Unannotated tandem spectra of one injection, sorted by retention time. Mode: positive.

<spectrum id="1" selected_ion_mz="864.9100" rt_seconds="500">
<MZ>831.4462 832.4491 833.4383 847.4408 735.3886 848.4223 243.1701 434.2399 864.9096 848.8961 849.3924 815.4210 857.3971 846.4604 834.4356 845.4653 814.4266 530.2739 548.2800 531.2684 841.3892 816.4308 310.1496 224.1019 284.1701 595.3569 849.8984 562.2970 687.3461 786.4293 435.2414 549.2855 293.1228 659.3492 688.3458 325.1956</MZ>
<I>100.0 84.8 43.2 20.3 14.2 11.7 9.7 8.2 7.8 7.3 7.3 6.7 6.1 6.1 5.8 5.8 5.4 5.3 4.0 3.9 3.7 3.5 3.2 3.0 3.0 3.0 2.9 2.9 2.8 2.7 2.7 2.4 2.4 2.4 2.3 2.3</I>
</spectrum>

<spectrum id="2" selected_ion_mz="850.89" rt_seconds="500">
<MZ>831.4463 833.4317 832.4493 834.4309 817.4354 818.4384 434.2384 530.2719 850.8912 841.8907 841.3840 834.8771 814.4182 548.2805 815.4210 842.3878 229.1542 531.2739 800.4139 816.4133 549.2853 435.2413 758.4031 819.4409 659.3464 721.3779 757.4027</MZ>
<I>100.0 97.2 83.5 18.1 17.9 9.5 5.6 5.4 5.1 5.0 4.2 3.6 3.3 3.2 3.1 3.1 2.8 2.8 2.7 2.6 2.5 2.4 2.4 2.2 2.1 2.0 2.0</I>
</spectrum>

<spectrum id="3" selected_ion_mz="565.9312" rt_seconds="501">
<MZ>530.2718 147.0438 548.2805 531.2731 353.1931 256.1767 556.9349 394.2111 127.0976 284.1706 549.2853 204.0652 354.1976 503.2619 514.2449 193.1342 438.0099 477.2008 171.0878 120.0812 545.2378 301.1981 426.1909 196.8417 195.1497 257.1808 148.0479 270.1871 185.0925 165.1385 146.1704 133.0866</MZ>
<I>100.0 40.9 30.5 29.3 22.3 18.4 8.7 7.6 7.4 6.9 6.2 6.1 5.7 5.6 5.3 5.2 5.1 5.1 5.0 4.8 4.6 4.5 4.3 3.5 3.5 3.3 3.2 3.1 3.1 3.0 2.8 2.6</I>
</spectrum>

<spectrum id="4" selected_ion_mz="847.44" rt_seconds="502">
<MZ>816.4351 847.4400 799.4079 548.2828 756.4014 831.4449 830.4482 530.2721 781.3993 243.1700 661.3636 798.4252 546.2684 576.2799 771.4175 738.3923 223.1549 503.2593 128.0818</MZ>
<I>100.0 51.5 9.7 9.3 9.2 9.2 7.2 7.2 7.1 6.4 5.5 5.2 3.7 2.8 2.8 2.7 2.3 2.2 2.2</I>
</spectrum>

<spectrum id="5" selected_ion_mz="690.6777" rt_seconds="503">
<MZ>549.4871 584.2298 550.4910 441.1728 585.2316 312.1305 247.1113 669.3248 267.1088 264.1087 276.1084 294.1187 442.1758 679.3057 392.1544 423.1630 523.2516 556.2328 182.0809</MZ>
<I>100.0 79.9 52.5 52.3 26.1 25.9 21.7 18.6 12.2 7.4 6.8 6.5 6.4 6.2 5.9 5.5 5.4 5.2 5.2</I>
</spectrum>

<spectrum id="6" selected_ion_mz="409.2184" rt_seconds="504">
<MZ>70.0658 394.2079 395.2195 339.1770 396.2356 395.7231 297.1551 242.1606 353.1926 338.1819 394.7239 270.1554 327.1774 366.6931 409.2194 276.0323 340.1806 71.0691 356.2042 156.0766 397.2369 368.2405 128.0818 401.2046 233.1498 380.1931 337.1866 127.0980 171.0871 142.0862 221.1284 367.1951 167.1537 195.1492 204.1235 86.0970</MZ>
<I>100.0 41.3 33.4 28.9 19.3 13.6 10.5 8.9 7.0 6.9 6.6 6.5 6.3 5.5 4.9 4.8 4.5 4.2 4.1 4.0 4.0 3.8 3.8 3.7 3.6 3.2 3.2 3.0 3.0 2.9 2.7 2.7 2.6 2.6 2.5 2.4</I>
</spectrum>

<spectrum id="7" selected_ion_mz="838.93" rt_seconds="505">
<MZ>819.4245 820.4239 821.4218 129.1021 385.1351 498.2198 159.0913 135.0439 802.4135 403.1467 301.1545 516.2303 603.2822 276.1697 831.4428 120.0805 805.4186 316.1125 803.4113</MZ>
<I>100.0 69.0 28.2 10.3 8.5 7.2 5.8 5.6 5.4 5.2 4.1 4.1 3.9 3.9 3.9 3.8 3.6 2.2 2.0</I>
</spectrum>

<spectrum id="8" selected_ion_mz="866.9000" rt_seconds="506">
<MZ>833.4518 834.4526 848.4519 847.4484 849.4232 841.8849 857.3992 857.9056 841.3871 849.8969 858.4068 848.8998 835.4512 850.3939 816.4288 243.1696 866.9060 832.4492 842.3865 831.4424 689.3577 817.4266</MZ>
<I>100.0 37.6 22.2 17.1 15.8 14.7 12.5 11.2 7.8 7.5 6.8 6.5 6.5 6.2 6.0 5.6 5.3 5.3 2.8 2.7 2.5 2.5</I>
</spectrum>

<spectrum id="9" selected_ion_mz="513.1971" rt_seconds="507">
<MZ>147.0439 196.0966 204.0653 136.0755 253.1181 179.0703 261.0859 193.0970 197.0998 148.0476 349.1498 205.0682 318.1092 92.1063 86.0972 70.0661</MZ>
<I>100.0 73.9 35.3 24.4 16.9 13.2 10.6 9.2 7.3 7.3 6.7 4.9 3.4 3.3 2.9 2.8</I>
</spectrum>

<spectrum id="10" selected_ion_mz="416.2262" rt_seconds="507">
<MZ>70.0658 394.2079 353.1922 402.2287 410.2506 256.1767 402.7297 395.2113 297.1545 284.1702 373.6997 370.2194 354.1944 382.2545 341.1917 171.0871 411.2520 221.1273 195.1490 416.2249 403.2282 393.7221 92.0995 337.1880 393.2245 240.1577 408.2125 167.1535 71.0692 127.0977 325.1961</MZ>
<I>100.0 48.5 44.6 33.7 22.8 17.0 15.4 12.3 12.0 10.8 9.3 8.1 7.9 7.1 7.0 6.9 5.0 4.8 4.7 4.2 4.2 4.1 4.0 4.0 3.9 3.6 3.6 3.5 3.5 3.1 2.1</I>
</spectrum>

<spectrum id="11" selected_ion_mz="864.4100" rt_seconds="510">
<MZ>831.4460 832.4488 847.4423 833.4514 848.3937 848.8935 845.4618 849.3956 243.1700 434.2401 846.4788 530.2711 548.2811 814.4202 815.4222 284.1720 659.3492 786.4248 224.0997 435.2390 562.2972 855.3987 735.3906 687.3472 595.3546 835.4776 310.1469 549.2857 353.1909</MZ>
<I>100.0 62.3 21.9 16.9 14.1 13.9 11.8 10.8 9.0 6.7 6.4 5.0 4.9 4.8 4.4 4.1 3.4 3.3 3.0 2.9 2.7 2.7 2.7 2.3 2.2 2.1 2.1 2.1 2.0</I>
</spectrum>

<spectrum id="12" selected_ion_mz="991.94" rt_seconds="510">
<MZ>643.3181 159.0915 755.2907 526.2750 569.2498 455.2036 772.3174 552.2203 554.2739 644.3184 398.1818 341.1609 926.3851 301.1286 172.1078 358.1494 555.2764 214.1186 756.2923 415.1692 773.3254 666.2644 244.1076 372.2014 553.2267 966.4136 738.2930 313.1643 235.0713 609.2456 881.4068 570.2513 427.2116 910.3729 727.2971 983.4107</MZ>
<I>100.0 77.9 58.2 48.2 44.5 32.8 31.8 29.6 29.1 28.5 25.2 24.6 22.9 20.4 17.8 11.5 11.3 10.7 10.1 9.9 9.4 9.3 9.3 9.1 8.9 8.6 8.6 8.4 8.4 8.2 8.2 8.1 8.0 7.9 7.8 7.5</I>
</spectrum>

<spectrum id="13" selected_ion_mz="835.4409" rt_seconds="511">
<MZ>817.4310 835.4396 818.4316 70.0658 816.4311 548.2838 530.2704 434.2363 127.0979 229.1550 818.2838 92.1073 531.2766 756.6164 833.4288 722.3462 538.6168 167.8679 223.1539 331.3557 661.0753 180.8279 71.0690</MZ>
<I>100.0 62.3 52.2 13.6 11.3 10.1 8.6 4.7 4.4 4.2 3.9 3.7 3.1 3.0 2.9 2.8 2.6 2.4 2.4 2.3 2.3 2.1 2.0</I>
</spectrum>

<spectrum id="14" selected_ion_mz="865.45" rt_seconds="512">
<MZ>865.4602 847.4437 848.4023 848.8954 832.4489 735.3880 857.4006 849.3958 863.4725 841.3877 833.4496 849.8936 857.9009 850.3943 736.3914 831.4485 841.8856 846.4879 243.1703 815.4208 834.4485 855.9033 284.1713 256.1766 855.4036 856.8915 839.8773 850.8970 856.3970 127.0975 830.4153 840.3849 181.1336 684.2984 840.8824 698.3091</MZ>
<I>100.0 61.3 55.1 42.3 41.9 31.3 28.4 27.7 20.9 19.7 18.2 14.8 13.1 11.9 10.7 10.0 9.8 9.1 6.5 5.6 4.9 4.5 4.0 3.4 3.3 3.3 3.2 3.1 2.9 2.7 2.5 2.5 2.3 2.3 2.3 2.2</I>
</spectrum>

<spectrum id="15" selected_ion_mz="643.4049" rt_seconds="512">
<MZ>133.0858 89.0602 177.1120 155.0986 221.1384 131.0703 102.0678 199.1254 124.0806 283.1746 311.0690 117.0912 134.0892 92.1067 175.0963 368.0919 90.0632 163.0388 482.1305</MZ>
<I>100.0 90.2 38.7 9.5 9.0 8.6 8.3 7.8 6.0 5.2 5.0 4.9 4.9 4.5 4.4 4.2 2.8 2.2 2.0</I>
</spectrum>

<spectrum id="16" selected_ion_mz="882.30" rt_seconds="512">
<MZ>225.0905 197.0958 182.0725 226.0942 865.4220 210.0671 849.4120 179.0854 863.4379 198.0993 279.1342 864.4164 880.4548 242.1166 209.0958 872.4114 181.0644 851.4039 850.4217 856.4055 872.9139 865.9109 871.9177</MZ>
<I>100.0 23.5 19.1 18.5 13.4 6.9 6.7 6.7 6.5 5.3 5.3 5.0 4.9 2.7 2.7 2.6 2.6 2.3 2.2 2.1 2.1 2.1 2.1</I>
</spectrum>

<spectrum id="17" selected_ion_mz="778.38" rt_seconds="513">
<MZ>778.3868 746.3608 747.3658 729.3326 728.3501 711.3245 761.3801 759.3697 723.0568 417.6828 332.1471 355.9676 269.1629 322.0107</MZ>
<I>100.0 80.6 36.7 7.1 3.0 2.5 2.5 2.2 2.2 1.9 1.9 1.7 1.6 1.6</I>
</spectrum>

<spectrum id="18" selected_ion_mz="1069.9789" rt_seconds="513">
<MZ>799.4076 755.2910 159.0914 772.3138 569.2504 491.2275 800.4093 526.2764 756.2933 342.2134 370.2086 455.2053 552.2176 554.2745 341.1597 301.1287 358.1503 682.3741 593.2826 909.3770 157.0965 754.3036 415.1717 271.1400 570.2488 710.3583 398.1833 737.2819 773.3186 499.2084 727.2968 926.3839 869.3669 611.2896 555.2745 244.1082</MZ>
<I>100.0 82.9 72.6 61.7 61.6 57.6 50.4 40.4 36.9 34.8 34.2 33.9 32.0 31.9 30.2 28.7 28.4 27.7 25.2 24.2 22.9 22.6 22.0 21.9 21.5 21.5 21.4 21.0 20.8 20.6 20.1 18.8 18.3 17.3 16.2 16.1</I>
</spectrum>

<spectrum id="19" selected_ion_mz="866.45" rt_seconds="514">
<MZ>847.4434 849.3981 848.8956 866.4533 848.4350 735.3889 857.9005 857.3994 864.9086 841.3854 858.4011 849.8967 736.3912 841.8887 850.3962 842.3879 833.4556 850.8954 864.4858 858.8973 737.3949 856.4036 279.1330 851.3917 243.1699 834.4474 284.1717 816.4271 832.4483 127.0982 803.4426 256.1769 842.8912 840.3826 856.9067 698.3116</MZ>
<I>100.0 77.6 76.2 75.3 74.5 62.8 49.8 48.9 42.9 37.0 36.8 36.2 33.5 30.9 25.1 20.1 16.7 15.8 12.1 9.2 8.6 8.4 7.6 7.2 6.7 6.6 6.2 5.1 5.0 5.0 4.9 4.8 4.5 4.4 4.4 4.3</I>
</spectrum>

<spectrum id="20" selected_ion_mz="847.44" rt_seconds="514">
<MZ>847.4421 831.4449 830.4370 803.4396 829.4249 816.4311 845.4623 546.2682 817.4312 284.1715 814.4234 406.1175 564.2768 804.4325 597.3713 685.3332 450.2344 839.8923</MZ>
<I>100.0 21.9 3.8 3.6 2.8 2.5 2.5 1.7 1.3 1.3 1.2 1.1 1.1 1.0 0.9 0.9 0.8 0.8</I>
</spectrum>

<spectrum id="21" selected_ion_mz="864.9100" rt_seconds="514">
<MZ>848.3950 847.4438 864.9097 848.8953 849.3973 735.3886 831.4471 832.4510 849.8965 845.4614 857.3998 846.4916 833.4478 841.3854 736.3942 243.1696 815.4104 850.3934 856.4049 279.1335 855.9076 839.8891 855.3999 840.3888 706.8124 284.1720 127.0977 256.1763 684.3047 840.8749 825.8900 698.3114 546.2709 803.4461 434.2386 353.1952</MZ>
<I>100.0 98.4 87.0 85.4 57.0 54.5 49.6 37.8 28.2 26.0 23.8 20.0 14.8 12.9 10.1 9.2 8.8 8.6 8.1 7.7 7.6 6.4 6.1 5.9 5.6 5.2 4.8 4.7 4.6 3.7 2.8 2.7 2.6 2.5 2.4 2.3</I>
</spectrum>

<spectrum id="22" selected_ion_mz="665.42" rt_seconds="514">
<MZ>133.0858 177.1120 221.1379 155.0989 102.0677 147.0436 124.0810 199.1249 131.0705 175.0963 146.0939 134.0891 136.0755 117.0910 164.1043 196.0965 253.1175 120.0805 283.1735 168.1059 113.0600</MZ>
<I>100.0 38.1 11.0 10.9 9.9 9.3 9.1 8.2 7.4 7.1 6.6 6.5 5.7 5.1 3.1 3.0 2.9 2.7 2.2 2.1 2.0</I>
</spectrum>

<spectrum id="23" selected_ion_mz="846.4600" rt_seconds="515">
<MZ>829.4231 830.4183 803.4301 406.1183 828.4272 597.3698 546.2654 564.2749 685.3322 802.4120 450.2360 831.4424 812.4003 211.1437 434.2372 253.1550 562.2988 814.4124 528.2577 519.2593 495.2543 183.1490 284.1705 703.3386 801.4292 786.3932 441.2702 517.2774 544.2899 127.0977 754.3890 560.2552 787.4149 772.4055 813.3961 394.2092</MZ>
<I>100.0 80.2 76.4 59.9 55.0 49.7 37.6 32.6 31.3 28.2 27.8 26.6 15.8 15.0 14.7 14.4 13.6 13.5 13.2 13.0 12.9 12.6 12.4 12.4 12.3 11.6 11.5 11.2 10.0 10.0 9.7 9.6 9.6 9.5 9.3 8.9</I>
</spectrum>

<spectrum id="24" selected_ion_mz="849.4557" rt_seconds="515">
<MZ>831.4453 849.4565 832.4461 434.2403 530.2732 127.0979 229.1543 548.2834 92.0990 70.0656 284.1714 817.4297 503.2595 479.2608 435.2402 814.4170 224.1019 549.2801 456.9724 531.2726 243.1729 291.0677</MZ>
<I>100.0 57.0 41.5 14.0 12.0 8.9 8.8 8.0 4.2 4.1 3.8 3.6 3.3 3.3 3.1 2.9 2.7 2.7 2.2 2.2 2.1 2.1</I>
</spectrum>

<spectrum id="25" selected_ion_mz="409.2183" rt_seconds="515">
<MZ>70.0658 394.2079 395.2202 339.1770 396.2336 395.7226 353.1923 242.1607 297.1553 409.2208 327.1770 270.1548 366.6925 340.1784 380.1919 397.2390 368.2395 71.0692 127.0981 233.1494 356.2031 367.1944 337.1866 338.1835 256.1760 221.1278 171.0874 195.1483 386.2179 167.1542 165.1381 58.0659 205.1229 142.0862 156.0769 112.1123</MZ>
<I>100.0 45.7 43.8 33.8 24.2 18.9 10.4 9.6 9.4 8.0 7.3 6.8 6.2 5.8 5.2 5.0 4.9 4.8 4.4 4.1 4.1 3.8 3.6 3.6 3.6 3.3 3.1 3.0 2.9 2.7 2.6 2.5 2.4 2.3 2.2 2.1</I>
</spectrum>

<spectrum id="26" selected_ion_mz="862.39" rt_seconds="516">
<MZ>279.1335 831.4464 845.4625 159.0915 280.1367 755.2900 569.2480 772.3137 552.2195 850.4185 297.1552 756.2887 341.1597 526.2776 455.2041 554.2720 860.4394 415.1696 848.3948 130.0652 843.4147 851.4326 844.4131 611.2949 570.2503 398.1847 773.3088 710.3729 754.2985 313.1608 609.3369 240.1331 727.2869 396.2227 544.2268 182.0807</MZ>
<I>100.0 43.8 37.1 15.1 14.6 12.1 8.2 8.1 6.3 6.0 5.8 5.7 5.0 4.9 4.7 4.2 4.2 4.0 3.7 3.5 3.3 3.3 3.2 3.1 3.1 3.1 3.1 3.1 3.0 3.0 2.9 2.9 2.9 2.8 2.8 2.6</I>
</spectrum>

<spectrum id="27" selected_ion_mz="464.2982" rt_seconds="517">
<MZ>133.0858 177.1118 102.0678 124.0807 155.0988 221.1376 199.1247 146.0934 283.1749 164.1042 175.0961 131.0702 134.0893 117.0913 178.1154 168.1064 183.1490 239.1481 327.2001 371.2249</MZ>
<I>100.0 47.3 23.1 19.7 14.4 14.0 10.1 8.1 7.1 6.7 5.8 5.4 5.2 3.9 3.6 3.2 3.1 2.6 2.1 2.1</I>
</spectrum>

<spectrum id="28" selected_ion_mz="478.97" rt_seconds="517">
<MZ>133.0858 177.1119 102.0679 155.0987 124.0807 199.1249 221.1380 146.0936 134.0890 131.0703 283.1736 164.1043 175.0961 178.1152 117.0913 168.1063 470.7533 239.1493 327.2004 243.1514 456.7550</MZ>
<I>100.0 45.9 19.9 14.4 14.0 12.8 12.6 9.4 7.2 6.5 6.4 5.5 4.1 3.6 3.6 3.6 2.3 2.3 2.1 2.1 2.1</I>
</spectrum>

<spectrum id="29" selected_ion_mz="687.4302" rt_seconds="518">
<MZ>133.0858 177.1122 102.0679 155.0989 124.0806 221.1370 131.0702 134.0891 117.0910 199.1254 183.1380 685.7798 283.1724 263.2009 136.0746 669.3829 97.0649 178.1152 185.1302 537.8090 123.0809 441.9315 455.8959 331.8787 113.0596 223.1688</MZ>
<I>100.0 37.6 17.2 11.5 9.4 9.1 8.0 7.5 4.6 4.4 3.8 3.8 3.3 3.1 2.9 2.9 2.9 2.8 2.6 2.6 2.5 2.3 2.3 2.2 2.1 2.0</I>
</spectrum>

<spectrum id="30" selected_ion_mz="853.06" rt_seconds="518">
<MZ>833.4367 834.4345 851.4476 279.1333 835.4355 816.4282 280.1360 263.1385 836.4391 159.0916 817.4307 842.3914 842.8902 755.2871 772.3084 843.3894 569.2488</MZ>
<I>100.0 94.8 83.7 36.6 31.7 7.9 6.0 5.3 5.0 4.9 4.7 3.8 3.7 3.6 2.7 2.5 2.5</I>
</spectrum>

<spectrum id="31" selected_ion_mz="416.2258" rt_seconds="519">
<MZ>70.0658 394.2078 353.1924 402.2290 410.2503 256.1764 402.7307 297.1551 284.1703 341.1922 395.2109 354.1956 370.2191 403.2244 408.2113 373.7002 416.2253 171.0873 127.0977 221.1273 89.0602 195.1489 337.1864 411.2520 71.0691 73.0290 382.2564 142.0861 167.1541 240.1574 112.1121 374.2012 301.1979 393.2257 133.0857 193.1334</MZ>
<I>100.0 44.4 44.4 29.3 19.2 15.6 14.6 9.7 9.1 8.8 8.8 8.0 7.0 7.0 6.2 6.0 5.7 5.6 4.7 4.2 4.1 4.1 4.0 3.6 3.5 3.4 3.3 3.2 3.2 2.9 2.7 2.7 2.7 2.6 2.4 2.3</I>
</spectrum>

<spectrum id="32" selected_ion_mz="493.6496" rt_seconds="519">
<MZ>133.0858 177.1119 221.1381 155.0987 124.0806 199.1250 146.0935 131.0701 283.1740 134.0889 164.1037 117.0914 175.0962 168.1065 239.1477 178.1152 265.1635 111.0729 219.1225 243.1503</MZ>
<I>100.0 46.9 16.0 15.3 13.0 10.0 8.9 7.0 6.1 5.9 5.1 4.6 4.5 4.0 3.7 3.6 2.3 2.3 2.1 2.1</I>
</spectrum>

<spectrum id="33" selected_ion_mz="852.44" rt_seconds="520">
<MZ>833.4377 834.4352 852.4439 279.1335 835.4365 832.4490 850.4592 816.4254 842.3892 841.8882 842.8885 817.4250 159.0916</MZ>
<I>100.0 51.5 42.9 14.7 13.3 12.1 9.2 4.9 4.6 2.7 2.4 2.3 2.0</I>
</spectrum>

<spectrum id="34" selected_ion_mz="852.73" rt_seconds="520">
<MZ>833.4379 834.4355 835.4355 279.1334 816.4261 842.3885 842.8916 280.1367 817.4244 159.0915 263.1376 841.8886</MZ>
<I>100.0 57.7 17.7 11.5 6.1 4.6 3.2 2.6 2.4 2.3 2.3 2.1</I>
</spectrum>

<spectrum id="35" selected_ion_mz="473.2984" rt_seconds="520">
<MZ>133.0858 177.1121 183.1490 211.1434 102.0679 124.0805 155.0986 164.1045 283.1746 455.2837 127.0980 247.1647 221.1378 133.9561 146.0935 365.3008 124.0343 134.0888 132.1431</MZ>
<I>100.0 45.7 38.6 15.5 9.1 8.1 7.5 6.6 5.1 4.9 4.7 4.7 4.5 4.5 4.4 4.3 4.2 4.1 3.8</I>
</spectrum>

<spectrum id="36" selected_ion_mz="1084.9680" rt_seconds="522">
<MZ>187.1075 354.1400 769.3617 558.2295 501.2092 583.2623 473.2139 770.3630 566.2343 744.3063 297.1187 801.3256 469.2214 584.2651 429.1871 159.0915 559.2333 355.1425 486.2051 301.1511 267.0970 567.2388 502.2142 802.3377 284.1232 244.1080 538.2384 858.3535 541.2084 998.4380 745.3145 997.4263 794.3220 883.3849 412.1666 341.1614</MZ>
<I>100.0 71.3 69.2 59.5 48.3 48.1 29.1 28.5 27.5 26.2 24.6 21.5 18.9 17.3 16.3 15.6 15.0 13.8 13.6 13.3 13.0 11.2 11.1 11.0 10.9 10.6 10.4 10.3 10.2 10.1 9.8 9.8 9.1 9.0 8.7 8.6</I>
</spectrum>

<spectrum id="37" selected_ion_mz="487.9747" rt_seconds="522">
<MZ>133.0859 177.1122 102.0679 124.0806 243.1695 183.1487 155.0987 221.1384 134.0892 199.1246 117.0910 231.1332 164.1039 146.0935 283.1758 241.2872</MZ>
<I>100.0 45.5 28.5 15.8 7.3 6.6 6.1 5.9 5.4 5.3 4.8 4.5 4.1 3.8 3.7 3.0</I>
</spectrum>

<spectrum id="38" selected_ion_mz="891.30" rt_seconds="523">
<MZ>855.4119 854.4315 853.4294 225.0906 214.0043 212.0064 634.1978 709.7273 224.1067 856.4098 718.7322 689.7152 207.1125 209.0964 787.2722 242.1177 717.7311 719.2284 698.7234 697.2236 633.6991 727.7321 684.7092 718.2358 696.7197 778.7693 708.7289 710.2250 690.2145 675.7132 344.0421 698.2218 719.7365 707.2302 792.2708 197.0959</MZ>
<I>100.0 94.0 86.1 73.8 55.4 55.0 35.1 32.9 32.0 31.7 31.6 28.8 27.6 27.2 26.8 26.4 25.7 25.2 25.2 24.6 23.8 23.6 23.5 22.9 21.9 21.1 20.6 20.5 20.5 20.5 20.1 19.2 19.2 19.1 19.1 18.8</I>
</spectrum>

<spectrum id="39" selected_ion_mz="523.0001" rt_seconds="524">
<MZ>133.0858 177.1119 221.1380 155.0988 199.1248 124.0807 146.0935 184.0731 283.1748 131.0701 175.0963 134.0891 164.1042 117.0911 178.1159 243.1511 168.1062 327.2009 239.1490 219.1222 265.1641 371.2277</MZ>
<I>100.0 60.7 21.6 17.3 14.0 12.6 10.7 9.3 7.0 6.6 6.0 6.0 5.8 4.7 4.6 3.5 3.4 3.4 3.1 2.6 2.2 2.1</I>
</spectrum>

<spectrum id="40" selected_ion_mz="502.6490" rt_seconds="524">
<MZ>133.0859 177.1117 124.0807 221.1380 155.0990 146.0938 134.0892 164.1045 168.1074 147.0440 283.1724 175.0970 131.0706 204.0655 435.2027 402.4792 111.0732 191.1304 112.9183 147.9690</MZ>
<I>100.0 42.5 16.1 15.3 7.0 6.1 5.7 4.8 4.4 4.3 4.2 3.8 3.8 3.5 3.5 3.4 3.3 3.2 2.8 2.8</I>
</spectrum>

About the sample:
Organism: Theonella swinhoei
Instrument: Q Exactive
Preparation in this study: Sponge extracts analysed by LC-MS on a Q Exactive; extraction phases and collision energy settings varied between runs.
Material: sponge tissue
Dataset: Theonella swinhoei (white chemotype)
